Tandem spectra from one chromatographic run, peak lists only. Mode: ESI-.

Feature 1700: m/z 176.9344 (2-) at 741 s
<peaks>
78.9577   999
158.9241   211
176.9348   237
</peaks>

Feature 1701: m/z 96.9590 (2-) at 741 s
<peaks>
78.9577   999
96.9588   107
</peaks>

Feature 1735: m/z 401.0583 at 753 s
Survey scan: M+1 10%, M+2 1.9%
<peaks>
63.0013   82
79.9561   110
96.9587   999
134.0385   88
187.2195   74
211.0657   296
211.0915   423
285.0723   114
303.0411   115
353.9514   83
</peaks>

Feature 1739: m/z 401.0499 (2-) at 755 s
<peaks>
62.5888   131
63.8313   113
69.9168   134
78.3836   132
96.9588   999
100.6781   108
211.0714   666
211.0959   164
303.0840   146
353.9445   105
</peaks>

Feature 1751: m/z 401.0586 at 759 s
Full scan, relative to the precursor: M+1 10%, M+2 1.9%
<peaks>
69.9163   127
85.9677   92
96.9333   93
96.9587   419
134.0391   107
211.0788   999
300.6785   85
341.0185   100
353.9378   125
</peaks>

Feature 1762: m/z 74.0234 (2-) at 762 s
<peaks>
61.1192   23
61.2519   31
62.1826   23
62.2312   29
63.8321   30
74.0234   999
78.3843   32
82.1581   22
84.7036   29
88.4906   24
</peaks>

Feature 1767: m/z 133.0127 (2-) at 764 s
<peaks>
60.3406   112
62.2325   118
63.8327   140
69.9169   137
71.0125   721
72.9917   158
78.3828   145
84.7062   147
115.0023   999
133.0127   217
</peaks>

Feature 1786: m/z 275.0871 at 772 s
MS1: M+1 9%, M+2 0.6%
<peaks>
69.9154   53
102.0546   205
127.0500   47
128.0339   999
146.0445   947
195.0764   79
213.0872   58
239.0649   148
257.0763   149
275.0875   435
</peaks>

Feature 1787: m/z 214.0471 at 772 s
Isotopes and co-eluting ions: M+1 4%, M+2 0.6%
<peaks>
78.9577   999
140.0104   641
152.9944   181
214.0474   958
</peaks>

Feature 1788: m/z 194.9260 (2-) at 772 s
<peaks>
62.2319   28
62.7506   22
64.2547   30
69.9160   29
75.6161   20
78.3831   31
96.9587   999
114.9347   55
134.0444   21
157.3160   21
</peaks>

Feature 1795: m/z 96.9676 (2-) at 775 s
<peaks>
78.9577   647
79.9560   999
</peaks>

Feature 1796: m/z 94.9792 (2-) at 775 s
<peaks>
55.5981   19
61.2503   25
62.7276   19
69.9153   26
76.9687   819
78.3499   19
78.3839   25
84.7041   30
94.9792   999
100.6770   24
</peaks>

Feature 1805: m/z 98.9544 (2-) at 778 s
<peaks>
53.8330   18
60.9897   18
72.8493   18
78.3845   30
81.9520   122
81.9608   23
88.4861   22
91.6366   17
98.9547   999
100.6801   24
</peaks>

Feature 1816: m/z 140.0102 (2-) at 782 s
<peaks>
60.2098   22
62.5898   32
69.9166   26
78.3819   35
78.9577   999
84.7071   31
100.6775   22
134.0372   20
140.0103   38
</peaks>

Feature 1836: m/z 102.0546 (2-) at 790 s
<peaks>
61.9152   169
62.2327   227
63.0004   173
63.8319   179
65.2568   161
78.3842   231
84.7049   200
88.4901   165
102.0546   999
115.5754   243
</peaks>

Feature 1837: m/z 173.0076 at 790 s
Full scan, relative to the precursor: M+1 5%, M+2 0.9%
<peaks>
69.9169   142
85.0282   999
90.9972   86
125.8633   70
129.0180   190
134.0393   73
154.9466   124
</peaks>

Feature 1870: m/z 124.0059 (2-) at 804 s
<peaks>
58.9467   45
60.7271   67
61.5154   58
62.5893   51
66.5804   49
67.1818   46
78.3834   68
79.9560   999
84.7034   51
124.0059   695
</peaks>

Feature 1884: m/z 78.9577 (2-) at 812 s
<peaks>
62.4527   10
62.7508   10
64.1144   10
69.9178   10
78.9577   999
84.4565   9
84.7041   14
88.4880   11
93.8102   9
96.9763   15
</peaks>

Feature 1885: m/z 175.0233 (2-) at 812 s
<peaks>
62.2342   25
69.0332   237
78.3840   36
78.9577   169
87.0437   178
88.4874   34
113.0231   119
131.0335   66
157.0130   999
175.0235   162
</peaks>

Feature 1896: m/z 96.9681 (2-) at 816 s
<peaks>
78.9577   999
96.9683   118
</peaks>

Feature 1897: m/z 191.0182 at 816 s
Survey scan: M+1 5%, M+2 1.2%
<peaks>
52.0344   32
57.0333   59
69.9177   25
85.0282   249
87.0074   394
111.0074   999
129.0178   84
173.0076   35
177.7950   22
191.0188   223
</peaks>

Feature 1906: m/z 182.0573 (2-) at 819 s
<peaks>
78.9577   999
96.9680   22
182.0577   74
</peaks>

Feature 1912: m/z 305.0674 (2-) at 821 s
<peaks>
78.3860   120
88.4918   93
128.0338   284
143.0450   367
197.0556   93
209.8538   999
210.0869   99
254.0769   141
272.0875   391
303.0836   110
</peaks>

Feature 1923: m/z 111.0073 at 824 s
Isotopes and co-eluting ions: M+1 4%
<peaks>
68.0990   112
69.8917   120
69.9175   152
111.0075   999
</peaks>

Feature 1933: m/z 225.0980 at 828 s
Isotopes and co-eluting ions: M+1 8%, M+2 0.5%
<peaks>
58.0285   90
81.0444   135
88.0389   95
93.0443   105
110.0710   898
127.0497   86
154.0609   999
163.0973   88
214.0367   167
225.0984   999
</peaks>

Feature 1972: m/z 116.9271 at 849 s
<peaks>
60.0820   34
69.9141   36
69.9412   31
88.8892   35
99.9245   591
114.0955   33
116.9270   999
</peaks>

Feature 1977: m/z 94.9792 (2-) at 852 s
<peaks>
69.9170   17
76.9687   802
84.7067   20
94.9792   999
</peaks>

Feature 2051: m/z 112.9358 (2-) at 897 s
<peaks>
61.5169   26
62.3193   26
62.8630   25
64.9676   24
78.3550   24
78.3860   31
79.9560   374
84.7114   31
88.4892   29
112.9359   999
</peaks>

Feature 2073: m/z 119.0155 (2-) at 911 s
<peaks>
60.9739   114
62.2360   164
63.8329   141
69.9189   111
76.9687   732
78.3847   141
88.4872   111
94.9792   822
100.6825   105
119.0156   999
</peaks>

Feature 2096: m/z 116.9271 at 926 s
<peaks>
61.5154   40
62.3188   35
62.8632   31
78.3835   35
83.1907   31
84.7098   31
88.4892   32
99.9244   552
100.6823   38
116.9271   999
</peaks>

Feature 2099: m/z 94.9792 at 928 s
<peaks>
76.9687   861
94.9793   999
</peaks>

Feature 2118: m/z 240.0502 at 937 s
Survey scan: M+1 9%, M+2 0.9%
<peaks>
110.0234   999
111.0072   20
128.0339   136
240.0503   39
</peaks>

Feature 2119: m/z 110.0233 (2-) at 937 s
<peaks>
60.3384   159
63.2769   155
67.6394   154
69.9171   218
78.3822   190
84.7106   179
88.4886   166
100.6771   174
110.0234   999
115.5762   181
</peaks>

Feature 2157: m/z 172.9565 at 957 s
<peaks>
76.9685   51
94.9791   39
154.9460   999
172.9566   316
</peaks>

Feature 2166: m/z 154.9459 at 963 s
<peaks>
59.0715   16
69.9163   20
76.9690   16
134.0398   19
154.9461   999
</peaks>

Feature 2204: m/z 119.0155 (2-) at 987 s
<peaks>
60.9739   174
62.5889   114
62.8633   140
69.9166   96
76.9687   769
78.3839   118
84.7104   146
88.4933   107
94.9792   887
119.0156   999
</peaks>

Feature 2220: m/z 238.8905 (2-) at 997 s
<peaks>
78.9577   295
158.9240   397
215.2003   10
220.8804   26
238.8907   999
</peaks>

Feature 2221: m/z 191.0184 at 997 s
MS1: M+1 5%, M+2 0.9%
<peaks>
57.0333   46
69.9157   27
74.0913   20
85.0281   212
87.0074   413
111.0074   999
129.0176   79
134.0454   24
191.0185   200
</peaks>

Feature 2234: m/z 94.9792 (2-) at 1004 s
<peaks>
62.2380   24
62.3193   19
62.8639   17
69.9174   16
76.9687   790
78.3840   16
84.7131   16
94.9793   999
</peaks>

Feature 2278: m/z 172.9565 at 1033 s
<peaks>
76.9688   60
94.9795   26
154.9461   999
172.9566   299
</peaks>

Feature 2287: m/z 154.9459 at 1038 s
<peaks>
67.9445   14
69.9189   19
76.9688   18
154.9460   999
</peaks>

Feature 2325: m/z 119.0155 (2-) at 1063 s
<peaks>
60.9739   164
62.2385   104
69.9151   102
76.9688   729
78.3536   99
78.3843   149
94.9793   767
100.6804   106
101.0053   132
119.0156   999
</peaks>

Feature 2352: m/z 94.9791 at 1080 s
<peaks>
76.9687   785
94.9792   999
</peaks>

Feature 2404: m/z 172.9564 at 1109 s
<peaks>
76.9688   51
94.9794   31
154.9460   999
172.9567   294
</peaks>

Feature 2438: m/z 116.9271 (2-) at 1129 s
<peaks>
58.8238   34
63.4141   32
63.8337   33
69.9198   51
78.3861   55
79.3443   32
99.9244   585
100.6848   31
116.9270   999
134.0505   47
</peaks>

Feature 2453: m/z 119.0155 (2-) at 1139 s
<peaks>
60.9739   93
61.1205   105
69.9158   93
76.9688   740
78.3826   119
84.7158   126
88.4865   101
94.9793   781
115.5812   97
119.0155   999
</peaks>

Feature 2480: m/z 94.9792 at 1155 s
<peaks>
76.9687   782
94.9792   999
</peaks>

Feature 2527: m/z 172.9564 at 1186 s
<peaks>
76.9687   61
94.9792   33
154.9461   999
172.9567   291
</peaks>

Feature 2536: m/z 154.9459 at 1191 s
<peaks>
52.0241   10
69.9189   17
76.0751   9
76.9687   23
134.0454   16
154.9460   999
</peaks>

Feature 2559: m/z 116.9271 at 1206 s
<peaks>
60.0816   21
66.0442   26
69.8929   21
69.9181   30
85.9725   21
99.9245   600
116.9272   999
</peaks>

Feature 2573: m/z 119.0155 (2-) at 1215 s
<peaks>
60.4676   108
60.9739   155
61.9148   119
76.9687   642
78.3879   125
84.7190   124
88.4926   112
94.9793   866
119.0156   999
134.0469   93
</peaks>

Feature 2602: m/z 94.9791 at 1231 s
<peaks>
76.9687   819
94.9793   999
</peaks>

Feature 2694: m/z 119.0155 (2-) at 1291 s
<peaks>
60.4687   126
60.9738   119
61.6483   122
64.8261   121
76.9688   734
78.3852   131
84.7230   100
88.4910   101
94.9792   959
119.0156   999
</peaks>

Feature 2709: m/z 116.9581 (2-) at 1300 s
<peaks>
60.7280   632
60.9916   999
62.2443   809
69.9154   644
78.3821   661
78.3868   703
84.7216   704
88.4914   686
99.9245   796
134.0436   647
</peaks>

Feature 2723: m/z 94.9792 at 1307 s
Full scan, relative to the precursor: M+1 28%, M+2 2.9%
<peaks>
75.9609   17
76.9687   782
94.9793   999
</peaks>

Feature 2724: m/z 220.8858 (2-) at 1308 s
<peaks>
56.9945   440
59.9840   474
60.9917   31
69.9207   19
72.9684   129
78.3862   18
84.7199   19
214.1677   60
220.8862   999
238.8969   149
</peaks>

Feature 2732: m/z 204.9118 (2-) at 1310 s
<peaks>
56.9945   505
59.9840   444
61.6491   20
72.9684   22
78.3871   23
84.7203   21
114.9637   21
204.9121   999
214.9274   42
222.9227   159
</peaks>

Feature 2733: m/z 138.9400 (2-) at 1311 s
<peaks>
56.9945   999
59.0721   411
59.9839   653
61.7816   508
62.2436   320
69.9158   341
78.3865   530
84.7224   467
88.4897   408
134.0422   431
</peaks>

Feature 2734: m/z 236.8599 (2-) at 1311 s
<peaks>
59.9839   455
60.9919   148
72.9684   531
89.8163   47
100.6866   44
116.9582   99
134.0471   45
213.1611   201
236.8603   999
254.8712   209
</peaks>

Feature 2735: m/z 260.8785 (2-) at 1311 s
<peaks>
56.9944   232
59.9839   207
78.3846   41
100.6823   27
204.9121   999
213.1404   79
213.1651   47
220.8863   77
222.9232   161
266.9126   249
</peaks>

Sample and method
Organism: Mus musculus
MS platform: Thermo Q Exactive Orbitrap
This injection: strain: C57BL/6J; material: retina; treatment: L-serine; health: oxygen-induced retinopathy; time: postnatal day 17; dose: 0.6 ug/g body weight
Dataset: Exogenous L-serine supply protects against retinopathy of prematurity in a murine model
Accession: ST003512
